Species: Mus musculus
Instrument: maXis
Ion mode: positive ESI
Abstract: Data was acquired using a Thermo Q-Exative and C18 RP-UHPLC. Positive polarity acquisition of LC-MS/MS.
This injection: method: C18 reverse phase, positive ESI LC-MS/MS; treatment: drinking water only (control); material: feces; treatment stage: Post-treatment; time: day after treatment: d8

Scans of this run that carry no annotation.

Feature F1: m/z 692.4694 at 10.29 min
175.1371(2)
233.1783(3)
347.2033(2)
389.2512(2)
417.2650(2)
419.2638(2)
438.2916(1)
439.2873(2)
446.2870(2)
447.3072(2)
482.3212(2)
491.3190(2)
505.3332(2)
563.3801(2)
620.4113(2)
621.4254(1)
643.4283(3)
643.7670(2)
644.1093(2)
675.2122(2)
679.4632(2)
692.4694(100)

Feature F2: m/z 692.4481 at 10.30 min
115.0723(1)
117.0885(1)
133.0851(1)
389.2427(2)
405.2378(1)
417.2513(2)
431.2605(1)
438.2697(2)
445.2599(1)
446.2745(2)
447.2782(2)
463.2695(1)
504.3103(2)
505.3254(2)
563.3638(2)
607.3842(2)
643.4166(1)
643.7494(2)
644.0852(1)
665.4287(1)
679.4423(1)
692.4478(100)

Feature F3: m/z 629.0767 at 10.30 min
108.0854(2)
115.0740(3)
117.0881(3)
158.9627(2)
313.1874(3)
331.1998(3)
342.2101(2)
371.2251(2)
380.2401(2)
389.2398(4)
390.2451(2)
409.2575(2)
438.2793(4)
447.2809(4)
448.2819(2)
454.2597(2)
467.2954(2)
487.3108(2)
505.3226(2)
563.3578(6)
627.3988(2)
629.0759(100)

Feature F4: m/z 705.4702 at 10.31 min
186.1195(62)
371.2340(53)
389.2408(45)
391.2214(50)
438.2697(72)
439.2672(89)
449.2545(63)
467.2958(69)
475.7900(47)
497.3048(46)
504.3082(66)
505.3234(49)
507.2941(59)
526.8249(50)
555.3384(96)
563.3573(71)
621.4001(46)
679.4388(67)
701.7817(77)
702.1116(100)
702.4471(87)
702.7827(46)

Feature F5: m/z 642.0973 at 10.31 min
175.1289(67)
197.1089(45)
244.1603(44)
375.2273(54)
380.2332(77)
389.2410(100)
402.2483(58)
409.2541(47)
431.2668(71)
431.7670(50)
438.7782(42)
447.2829(90)
460.2862(63)
491.3026(48)
496.3170(68)
505.3188(80)
518.3321(41)
547.3453(59)
549.3465(45)
563.3607(83)
607.3856(71)
621.4009(77)

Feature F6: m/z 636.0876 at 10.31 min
99.0816(34)
117.0911(82)
175.1283(53)
331.1994(50)
371.2308(44)
380.2365(62)
389.2386(39)
402.2488(100)
408.2519(38)
409.2538(55)
430.2672(33)
431.2691(84)
438.2759(60)
447.2815(77)
467.7936(38)
489.3052(57)
491.3097(35)
496.3168(46)
505.3243(34)
547.3513(44)
547.8412(48)
621.3965(34)

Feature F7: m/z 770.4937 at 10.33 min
117.0903(2)
332.2001(2)
352.2065(2)
377.2034(3)
388.2264(2)
409.2434(2)
533.3392(3)
569.3602(2)
569.8773(2)
679.4431(2)
692.1068(2)
695.4536(3)
707.1226(4)
710.4528(2)
716.4440(2)
721.4667(4)
721.7950(6)
722.1253(3)
722.8117(2)
767.1462(2)
767.8384(2)
770.4946(100)

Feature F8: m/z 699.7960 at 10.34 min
115.0741(92)
117.0885(65)
215.1428(76)
233.1648(68)
333.1799(69)
380.2292(77)
381.2221(93)
389.2436(73)
391.2218(56)
410.2447(84)
438.2743(73)
439.2622(100)
439.7669(61)
447.2805(69)
468.2836(88)
475.2944(63)
505.3232(63)
643.4157(88)
643.7491(97)
644.0875(63)
697.4510(57)
697.7786(79)

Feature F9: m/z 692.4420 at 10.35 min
99.0794(1)
175.1265(1)
388.2291(1)
389.2376(1)
405.2300(1)
409.2492(2)
429.2663(1)
438.2691(1)
446.2690(2)
447.2728(2)
467.2910(1)
475.2888(1)
496.3085(1)
504.3065(1)
505.3173(1)
521.3102(1)
562.3470(1)
563.3544(1)
621.3945(1)
637.3870(1)
679.4355(1)
692.4413(100)

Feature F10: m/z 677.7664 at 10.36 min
99.0759(1)
117.0878(3)
157.1155(1)
380.2225(2)
389.2366(3)
395.2333(1)
419.2464(2)
424.2593(2)
438.2688(1)
447.2767(2)
453.2754(2)
477.2846(1)
482.7907(2)
563.3555(2)
621.3943(2)
629.4008(2)
674.9095(1)
675.1624(3)
675.4191(2)
675.6738(2)
676.1765(2)
677.7657(100)

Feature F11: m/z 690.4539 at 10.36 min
117.0885(63)
359.2089(58)
388.2295(52)
389.2398(61)
405.2278(50)
409.2486(65)
417.2465(67)
438.2705(49)
447.2768(100)
467.2879(48)
475.2841(59)
504.3020(50)
505.3143(97)
533.3304(54)
563.3535(78)
621.3921(62)
637.3833(46)
643.7469(49)
679.4333(77)
687.0988(47)
687.4308(50)
687.7623(55)

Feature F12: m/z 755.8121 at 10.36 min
117.0880(3)
133.0812(2)
233.1704(2)
381.2163(2)
388.2470(2)
395.2391(2)
417.2476(2)
433.2585(2)
446.2721(2)
447.2739(2)
497.2943(2)
541.3416(2)
548.3313(2)
563.3467(2)
706.7795(3)
707.1132(4)
707.4468(5)
707.7824(2)
708.1105(2)
753.1593(2)
753.4783(2)
755.8110(100)

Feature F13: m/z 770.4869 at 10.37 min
118.0920(3)
166.0837(3)
389.2266(3)
389.7184(2)
409.2564(2)
418.7342(2)
431.2600(3)
447.2552(2)
454.2669(2)
467.2813(2)
476.2770(2)
497.3082(2)
621.3777(4)
650.3849(2)
692.1136(2)
692.7816(2)
721.4506(2)
722.1212(2)
723.7831(2)
767.4847(2)
768.9860(2)
770.4868(100)

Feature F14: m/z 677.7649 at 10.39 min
313.1842(1)
331.1975(1)
361.2041(2)
366.2186(1)
389.2339(2)
396.2413(1)
419.2461(1)
424.2531(2)
447.2723(2)
453.2713(1)
477.2894(2)
505.3137(2)
563.3541(1)
621.3961(1)
629.0723(2)
629.4023(1)
629.7379(1)
651.4008(1)
675.1629(2)
675.4293(1)
675.6669(1)
677.7647(100)

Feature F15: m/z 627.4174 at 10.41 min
117.0885(35)
233.1686(33)
331.1964(30)
351.2069(33)
380.2307(46)
389.2372(61)
409.2513(76)
409.7523(43)
429.2705(34)
438.2708(68)
447.2795(97)
448.2778(33)
487.3086(44)
496.3075(63)
503.3057(34)
505.3159(100)
506.3199(35)
525.3267(35)
525.8307(33)
563.3530(61)
621.3946(56)
622.4000(34)

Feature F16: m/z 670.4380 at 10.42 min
117.0875(77)
351.2159(53)
361.2139(57)
366.2167(55)
389.2390(54)
395.2362(52)
409.2481(72)
419.2432(67)
424.2564(100)
424.7581(48)
431.2611(62)
438.2706(60)
438.7670(49)
453.2792(98)
467.2890(49)
467.7920(79)
477.2845(77)
482.2944(58)
496.8163(58)
540.3372(63)
569.3513(63)
628.7334(74)

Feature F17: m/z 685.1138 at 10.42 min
117.0904(62)
133.0821(58)
175.1309(60)
186.1174(50)
330.1925(53)
347.1873(51)
417.2448(50)
446.2688(100)
447.2777(85)
496.3095(57)
504.3026(50)
521.3073(48)
563.3516(81)
621.3942(87)
628.7276(98)
629.0695(85)
629.4048(69)
662.7578(84)
663.0884(64)
679.4336(50)
683.0953(52)
683.4055(62)

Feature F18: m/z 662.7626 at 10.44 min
117.0894(2)
186.1182(2)
233.1707(1)
380.2371(2)
389.2444(2)
409.2538(2)
433.2656(3)
438.2785(2)
445.2694(2)
447.2795(3)
460.2842(3)
489.3086(2)
490.3174(2)
496.8160(2)
505.3178(2)
518.3405(2)
518.8288(2)
547.8501(2)
563.3581(2)
621.4052(3)
634.8953(1)
662.7624(100)

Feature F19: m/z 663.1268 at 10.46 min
117.0946(3)
175.1366(1)
313.2014(1)
373.2397(2)
375.2456(1)
389.2561(1)
409.2711(2)
431.2859(2)
433.2850(2)
438.2993(2)
447.3017(2)
460.3106(2)
460.8028(2)
467.3163(1)
489.3261(2)
505.3448(1)
518.3499(1)
563.3854(1)
621.4280(1)
634.4258(1)
661.4583(1)
663.1265(100)

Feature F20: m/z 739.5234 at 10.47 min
117.0951(68)
133.0921(46)
313.2054(45)
371.2513(44)
389.2563(71)
403.2542(57)
432.2763(67)
447.2989(63)
461.2987(54)
467.3141(82)
468.3096(58)
497.8289(49)
505.3417(75)
667.4348(43)
679.4725(66)
692.1401(45)
692.4771(47)
725.4787(42)
735.8354(100)
736.1643(75)
736.5060(62)
737.5130(75)

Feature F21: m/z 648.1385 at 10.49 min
99.0886(2)
177.1281(2)
233.1869(2)
331.2308(3)
351.7416(2)
371.2588(2)
389.2710(3)
409.2860(3)
409.7917(1)
429.3004(3)
447.3124(6)
467.3342(3)
467.8387(2)
496.3462(2)
497.3612(2)
505.3582(2)
563.4045(3)
603.4374(2)
621.4512(2)
631.2026(2)
645.4463(2)
648.1396(100)

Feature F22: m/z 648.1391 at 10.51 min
115.0830(1)
175.1429(2)
313.2156(2)
331.2267(1)
371.2561(1)
380.2641(2)
389.2690(3)
409.2872(2)
438.3087(3)
438.8120(1)
447.3156(4)
467.3350(1)
467.8320(2)
496.3574(2)
497.3578(1)
505.3578(2)
506.3604(2)
563.4025(2)
621.4508(2)
645.7138(1)
645.9636(2)
648.1390(100)

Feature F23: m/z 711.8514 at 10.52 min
117.0987(1)
380.2614(1)
387.2595(1)
389.2741(2)
402.2790(1)
417.2882(1)
446.3119(1)
446.8099(1)
447.3149(1)
475.3312(1)
504.3498(1)
505.3600(1)
511.3579(1)
533.3703(1)
563.4022(1)
663.1445(2)
663.4818(3)
663.8173(1)
679.4946(1)
695.4961(1)
709.5148(1)
711.8508(100)

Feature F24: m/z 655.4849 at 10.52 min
175.1434(58)
233.1854(54)
313.2187(53)
373.2575(63)
373.7596(57)
375.2549(54)
380.2641(66)
389.2714(66)
409.2852(53)
431.2969(100)
431.8014(59)
433.2973(67)
438.3106(92)
438.8071(78)
447.3130(94)
460.3246(78)
467.3281(60)
489.3425(51)
496.3480(67)
518.3705(55)
518.8619(51)
653.4642(57)

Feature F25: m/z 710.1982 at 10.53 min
117.1002(25)
388.2625(29)
389.2722(28)
409.2848(37)
409.7927(31)
417.2848(25)
419.2850(32)
438.3126(29)
446.3076(35)
447.3183(28)
463.3141(23)
467.3318(28)
496.3548(27)
505.3630(27)
533.3706(24)
662.8123(83)
663.1501(100)
663.4851(41)
663.8195(26)
679.4960(32)
695.4926(23)
707.1871(28)

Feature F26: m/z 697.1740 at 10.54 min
87.0515(2)
108.0944(3)
157.1121(2)
186.1353(2)
366.2472(2)
389.2697(2)
395.2700(2)
419.2909(2)
447.3178(3)
477.3177(2)
496.3492(2)
496.8484(2)
563.3994(2)
621.4465(2)
648.1355(3)
648.4709(4)
648.8063(6)
652.4572(2)
677.4940(2)
679.4904(3)
694.4977(2)
697.1740(100)

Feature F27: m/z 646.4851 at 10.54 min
175.1413(41)
186.1368(47)
313.2160(40)
331.2256(34)
351.2435(34)
351.7497(42)
371.2606(37)
380.2653(60)
389.2704(95)
409.2871(76)
438.3119(72)
438.8153(40)
447.3158(74)
458.3282(31)
467.3318(79)
467.8330(31)
496.3589(63)
503.3445(36)
505.3592(82)
563.4040(67)
621.4517(100)
643.7945(31)

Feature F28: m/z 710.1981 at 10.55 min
117.0986(36)
186.1332(32)
388.2637(41)
389.2729(56)
405.2696(39)
409.2909(33)
417.2850(55)
438.3106(59)
446.3048(39)
447.3126(52)
467.3303(40)
475.3332(58)
496.3552(33)
496.8565(39)
505.3597(33)
562.8970(34)
621.4525(50)
662.8158(61)
663.1473(100)
663.4835(63)
679.4910(36)
707.1829(42)

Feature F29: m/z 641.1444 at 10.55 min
117.0992(43)
186.1373(31)
215.1559(40)
313.2122(28)
331.2239(36)
342.2363(29)
380.2653(50)
380.7694(47)
389.2725(75)
390.2751(29)
409.2862(73)
409.7895(33)
438.3085(100)
438.8152(31)
447.3157(75)
467.3322(95)
467.8311(40)
496.3541(53)
505.3571(76)
525.3770(40)
561.3934(33)
563.4056(39)

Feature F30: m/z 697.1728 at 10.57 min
117.0980(2)
361.2385(1)
380.2626(1)
389.2719(1)
395.2701(1)
409.2845(1)
419.2856(1)
438.3098(1)
447.3145(2)
453.3142(1)
453.8130(1)
468.3387(1)
496.3538(1)
511.3642(1)
540.3762(1)
621.4534(1)
648.1444(1)
648.4694(2)
648.8025(4)
649.1420(1)
651.4573(1)
697.1718(100)

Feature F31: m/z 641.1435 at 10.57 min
157.1119(32)
233.1881(37)
313.2131(40)
342.2348(32)
351.2443(37)
371.2568(41)
380.2638(68)
389.2683(68)
409.2890(72)
409.7834(34)
437.3026(32)
438.3088(66)
438.8117(75)
447.3118(100)
467.3332(56)
467.8336(44)
496.3537(51)
496.8549(35)
505.3569(55)
525.3752(60)
563.4022(71)
621.4526(44)

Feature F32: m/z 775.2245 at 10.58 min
151.0898(3)
373.2502(2)
447.3176(3)
482.3348(3)
483.3238(2)
505.3484(3)
519.8671(3)
541.3730(3)
621.4420(3)
662.8151(2)
696.8314(3)
697.1785(3)
711.5312(2)
711.8495(7)
721.5256(2)
726.1907(4)
726.5291(6)
726.8545(7)
727.1913(4)
727.5289(3)
767.5439(3)
775.2261(100)

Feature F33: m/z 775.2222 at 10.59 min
115.0819(2)
151.0921(2)
367.2320(3)
389.2697(2)
410.2727(2)
454.3093(2)
468.3153(2)
521.3667(2)
526.8519(2)
541.8702(2)
548.3837(3)
648.4741(2)
696.8350(3)
697.1737(2)
697.5027(3)
711.5165(4)
711.8380(2)
712.1848(4)
726.1895(6)
726.5241(3)
726.8522(3)
775.2237(100)

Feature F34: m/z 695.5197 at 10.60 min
331.2240(18)
380.2633(23)
389.2707(27)
395.2726(22)
402.2798(16)
409.2874(25)
419.2786(28)
424.2922(25)
424.7916(17)
447.3118(32)
453.3116(17)
460.8250(17)
483.3420(19)
511.3610(19)
535.3659(23)
540.3853(16)
648.1345(100)
648.4688(47)
648.8072(48)
649.1320(20)
651.4577(15)
679.4873(18)

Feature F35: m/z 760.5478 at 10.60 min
115.0815(2)
267.1760(3)
433.3004(2)
461.3138(2)
491.3465(2)
505.3488(3)
648.1318(2)
648.4698(2)
648.8020(3)
697.1746(3)
711.5175(7)
711.8435(6)
712.1779(10)
712.5199(7)
712.8577(5)
723.5204(2)
726.2912(3)
740.8627(3)
741.8625(2)
757.8750(4)
758.2083(3)
760.5485(100)

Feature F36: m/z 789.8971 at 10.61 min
117.0990(3)
314.2185(4)
344.2310(4)
389.2475(3)
409.7809(4)
438.8096(4)
447.2979(4)
467.3299(7)
482.9168(3)
505.3521(3)
679.4802(4)
696.8420(6)
697.1650(3)
711.5154(4)
712.1856(4)
735.5309(4)
745.5407(6)
745.8693(8)
746.8860(4)
760.5368(3)
786.5734(3)
789.9004(100)

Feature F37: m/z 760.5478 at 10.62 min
235.1686(2)
291.2303(1)
374.2467(2)
417.2856(2)
432.2870(2)
468.3262(1)
504.8421(1)
526.8692(2)
533.3759(2)
548.3830(2)
648.1321(1)
648.4740(3)
648.8044(3)
693.4993(1)
697.1786(2)
711.5110(4)
711.8448(6)
712.1843(3)
712.5157(2)
757.5482(2)
758.2789(1)
760.5479(100)

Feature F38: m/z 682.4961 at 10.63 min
117.0981(2)
373.2569(2)
375.2534(2)
389.2691(3)
402.2739(2)
433.2944(2)
438.3091(2)
438.8098(2)
447.3157(2)
448.3374(2)
460.3200(2)
460.8236(2)
467.3371(4)
489.3439(2)
496.3576(2)
525.3740(2)
563.3988(2)
663.1490(2)
665.4684(2)
678.9770(2)
679.4930(4)
682.4964(100)

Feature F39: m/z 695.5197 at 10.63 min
172.1178(24)
361.2348(26)
389.2709(32)
395.2699(25)
419.2817(31)
424.2917(30)
438.3076(37)
447.3127(30)
453.3141(41)
467.3325(29)
477.3241(26)
482.3370(28)
505.3550(28)
540.8814(28)
554.3998(25)
621.4421(24)
648.1360(72)
648.4720(100)
648.8027(63)
649.1356(25)
693.2394(47)
693.4943(36)

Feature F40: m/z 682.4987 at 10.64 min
117.0975(2)
175.1428(1)
344.7339(1)
389.2679(1)
402.2789(3)
402.7792(1)
409.7851(1)
431.3021(1)
438.3149(2)
438.8123(2)
447.3155(2)
460.3269(2)
467.3275(2)
489.3473(2)
489.8494(2)
505.3567(2)
518.3720(1)
563.4030(2)
607.4355(2)
662.8240(1)
679.4938(2)
682.4980(100)

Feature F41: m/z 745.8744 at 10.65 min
101.0693(1)
158.0996(2)
361.2333(2)
371.2573(2)
395.2766(2)
453.3212(1)
453.8141(2)
460.3217(1)
467.8278(1)
496.3583(2)
511.3501(2)
540.3779(2)
547.3922(2)
696.5162(2)
696.8379(6)
697.1700(8)
697.5032(9)
697.8430(4)
698.5102(2)
743.2140(2)
743.5464(2)
745.8744(100)

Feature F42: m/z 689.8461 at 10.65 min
115.0822(48)
117.0990(79)
205.1564(60)
233.1843(67)
255.1689(50)
351.2438(49)
380.2626(73)
395.2693(68)
419.2831(53)
424.2923(79)
438.3120(95)
447.3135(100)
452.3083(53)
453.3144(72)
477.3221(65)
511.3636(56)
512.3599(58)
648.1404(97)
648.4813(63)
667.4839(50)
668.1563(63)
687.8148(48)

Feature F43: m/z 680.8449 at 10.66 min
117.0983(66)
179.1265(46)
351.7455(51)
373.2603(43)
375.2558(72)
389.2715(58)
402.2818(72)
409.2857(87)
409.7955(46)
431.2979(59)
433.2995(100)
438.3049(88)
447.3178(55)
460.3207(53)
460.8248(50)
489.3481(59)
505.3550(58)
518.3640(43)
563.4015(58)
621.4510(62)
678.7197(46)
678.9854(48)

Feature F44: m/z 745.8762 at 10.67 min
175.1454(2)
344.2335(1)
351.2364(1)
381.7621(1)
431.3089(2)
431.8002(2)
438.3081(2)
447.3162(2)
460.3272(1)
468.3217(1)
482.3314(1)
511.3669(2)
518.3671(1)
621.4529(2)
696.8370(2)
697.1739(4)
697.5128(4)
697.8433(2)
698.1717(2)
723.5270(1)
737.5443(1)
745.8763(100)

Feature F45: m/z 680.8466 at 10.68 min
313.2153(70)
344.2350(80)
371.2562(63)
375.2545(67)
380.2656(100)
389.2770(58)
402.2792(87)
431.3044(95)
438.3088(66)
447.3149(65)
460.3239(96)
460.8277(71)
467.3334(87)
505.3593(62)
518.3682(61)
525.3776(56)
549.3920(58)
607.4366(65)
621.4500(90)
665.4777(86)
678.7303(64)
679.2335(64)

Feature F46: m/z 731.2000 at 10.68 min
117.0990(3)
175.1436(3)
191.1418(3)
380.2661(2)
395.2686(2)
402.2766(2)
447.3154(2)
467.3331(2)
489.3408(2)
491.3369(2)
605.4321(2)
621.4550(3)
637.4510(2)
667.8315(2)
682.1618(6)
682.4979(9)
682.6168(2)
682.8303(8)
683.1732(4)
683.5122(3)
712.1854(2)
731.2009(100)

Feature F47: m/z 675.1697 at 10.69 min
117.0986(57)
186.1355(46)
342.2389(41)
371.2593(59)
373.2549(49)
375.2540(76)
380.2646(40)
402.2814(100)
409.2852(85)
431.3008(59)
433.2969(58)
438.3135(89)
438.8111(42)
447.3149(69)
460.3276(44)
467.8329(42)
489.3477(76)
496.8744(39)
518.3680(45)
518.8637(39)
547.3870(61)
549.3837(45)

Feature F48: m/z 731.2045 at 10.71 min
344.2378(1)
359.2373(2)
389.2736(1)
405.2711(2)
417.2902(3)
446.8185(2)
475.3311(2)
504.3508(2)
505.3658(1)
525.3808(1)
540.3799(1)
547.3950(2)
679.4974(2)
682.1655(3)
682.5010(4)
682.8373(6)
683.1661(5)
711.5163(2)
728.5390(1)
728.8621(2)
729.1975(2)
731.2047(100)

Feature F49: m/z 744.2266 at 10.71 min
99.0852(53)
380.7646(50)
381.2572(83)
388.2636(42)
389.2693(53)
391.2554(60)
395.2714(57)
438.3085(79)
467.3331(49)
468.8299(42)
497.3441(70)
525.3768(50)
526.3719(46)
540.3898(42)
679.5071(47)
696.8400(100)
697.1755(81)
697.5010(58)
737.5426(53)
739.5275(43)
740.5433(77)
741.2054(71)

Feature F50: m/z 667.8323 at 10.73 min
117.1012(1)
186.1357(1)
233.1906(1)
313.2201(1)
331.2272(1)
351.2491(1)
371.2667(1)
380.2740(2)
389.2791(2)
390.2777(1)
409.2938(1)
438.3123(2)
447.3232(2)
448.3304(1)
467.3372(1)
496.3654(1)
505.3665(1)
525.3833(1)
563.4097(1)
583.4291(1)
621.4581(2)
667.8322(100)

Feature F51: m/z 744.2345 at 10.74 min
431.3096(41)
438.3147(51)
438.8174(45)
446.3105(47)
447.3210(62)
449.3065(49)
467.3374(46)
468.8247(44)
496.3622(41)
497.3557(42)
497.8561(62)
505.3743(43)
526.3765(64)
681.4750(49)
682.1617(47)
697.1822(49)
697.5096(65)
740.5378(100)
740.8754(70)
741.2067(69)
741.5494(48)
741.8721(50)

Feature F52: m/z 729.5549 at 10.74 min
133.0974(14)
380.2715(14)
380.7694(20)
388.2657(15)
389.2751(22)
417.2878(24)
438.3195(16)
446.3089(16)
446.8195(14)
447.3213(15)
453.3170(17)
467.3309(16)
504.3603(21)
505.3658(19)
540.8886(13)
563.4186(21)
621.4630(13)
682.1736(100)
682.5021(59)
682.8429(47)
683.1776(17)
709.5126(14)

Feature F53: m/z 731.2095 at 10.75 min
175.1475(1)
380.2726(1)
388.2693(1)
389.2808(1)
402.2823(1)
409.2956(2)
417.2944(1)
433.3056(1)
446.8158(1)
467.3405(1)
504.3529(2)
505.3646(2)
533.3931(1)
563.4100(2)
621.4525(1)
679.5084(1)
682.1728(2)
682.5062(3)
682.8422(2)
683.1755(2)
683.4963(1)
731.2098(100)

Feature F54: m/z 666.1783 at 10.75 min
117.1007(56)
175.1450(36)
186.1391(31)
342.2412(29)
351.2464(68)
371.2649(36)
380.2685(48)
380.7717(29)
389.2747(99)
409.2914(77)
409.7910(35)
438.3156(64)
438.8169(29)
447.3214(57)
448.3221(29)
467.3383(59)
467.8441(29)
496.3604(62)
496.8647(49)
505.3675(100)
563.4108(61)
621.4606(77)

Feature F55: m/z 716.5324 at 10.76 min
117.1004(2)
373.2637(2)
380.7715(2)
419.2928(2)
432.3161(2)
438.3184(2)
447.3211(3)
453.3235(2)
467.8388(1)
563.4123(1)
569.4243(1)
667.4997(5)
667.8315(7)
668.1620(8)
668.4958(2)
668.8309(1)
682.2289(2)
697.1874(2)
697.8448(1)
709.5224(2)
714.2053(3)
716.5319(100)

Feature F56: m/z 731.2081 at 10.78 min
117.1026(2)
157.1345(1)
405.2728(2)
409.2975(1)
417.7937(1)
438.3156(2)
446.8185(1)
447.3204(2)
460.3286(1)
475.3417(1)
477.3325(1)
496.3645(2)
504.3611(2)
504.8617(2)
533.3788(2)
682.1740(1)
682.5054(2)
682.8443(2)
683.1761(1)
683.5110(1)
729.5265(1)
731.2105(100)

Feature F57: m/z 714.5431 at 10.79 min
175.1458(13)
233.1892(14)
380.2746(12)
389.2754(14)
395.2744(15)
424.3034(18)
438.3141(15)
447.3188(17)
482.3456(17)
505.3628(12)
511.3648(16)
525.3828(11)
563.4067(12)
593.4228(11)
651.4699(14)
667.4955(77)
667.8308(100)
668.1614(54)
668.4952(15)
668.8343(19)
709.5105(12)
711.5224(12)

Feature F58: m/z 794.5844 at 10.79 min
151.0922(7)
328.2171(4)
421.2641(4)
482.3399(5)
489.3553(5)
535.3829(4)
547.3967(5)
667.4892(4)
667.8274(5)
668.1658(8)
681.4892(5)
682.1815(5)
682.4995(5)
716.5276(9)
730.8792(7)
731.2169(5)
731.5513(5)
745.5383(11)
745.8836(15)
746.2178(10)
746.5660(7)
794.5828(100)

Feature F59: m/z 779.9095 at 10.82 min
352.2416(5)
373.2526(4)
395.2812(5)
417.2888(5)
461.3237(5)
475.3336(4)
496.3658(4)
497.3471(5)
547.9961(4)
579.3984(4)
667.8249(6)
668.8127(5)
716.5293(5)
725.8572(5)
730.5236(6)
730.8719(7)
731.2112(20)
731.5452(16)
731.8766(5)
740.5423(4)
741.9045(4)
779.9091(100)

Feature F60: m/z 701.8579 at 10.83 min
233.1906(2)
373.7726(2)
380.2739(3)
380.7675(2)
387.2664(2)
389.2826(2)
402.7897(2)
433.3000(2)
438.3221(4)
438.8165(2)
447.3209(2)
496.3607(3)
518.3779(2)
547.3932(3)
621.4638(2)
679.5096(3)
682.1718(4)
682.5124(3)
682.8348(3)
683.1741(3)
699.5477(2)
701.8575(100)
